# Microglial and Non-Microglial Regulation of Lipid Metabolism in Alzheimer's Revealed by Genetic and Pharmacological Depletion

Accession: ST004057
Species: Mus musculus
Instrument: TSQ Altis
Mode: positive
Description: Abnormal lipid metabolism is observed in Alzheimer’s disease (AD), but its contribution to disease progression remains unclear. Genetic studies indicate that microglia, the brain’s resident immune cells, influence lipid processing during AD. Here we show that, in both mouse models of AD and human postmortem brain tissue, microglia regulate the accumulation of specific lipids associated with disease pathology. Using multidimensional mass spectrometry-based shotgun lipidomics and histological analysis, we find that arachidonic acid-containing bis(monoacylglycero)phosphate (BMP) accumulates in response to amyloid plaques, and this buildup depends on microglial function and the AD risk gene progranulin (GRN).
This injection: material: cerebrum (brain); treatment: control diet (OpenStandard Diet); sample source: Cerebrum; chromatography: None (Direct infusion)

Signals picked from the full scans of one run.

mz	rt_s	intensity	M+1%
997.2	410	1.8e5	-
985.4	410	1.7e5	-
625.8	411	2.6e5	-
997.9	411	2.6e5	-
935.3	411	2.4e5	-
862.0	411	2.4e5	-
890.7	412	5.5e5	-
884.1	412	2.7e5	-
998.4	412	2.5e5	-
869.2	412	1.6e5	-
928.8	413	4.9e5	-
749.1	413	4.0e5	-
636.1	414	2.8e5	-
977.4	414	2.2e5	-
951.9	414	5.2e5	-
959.7	414	2.4e5	-
931.3	415	2.3e5	-
678.1	415	2.2e5	-
627.4	417	1.1e6	-
897.3	417	2.8e5	-
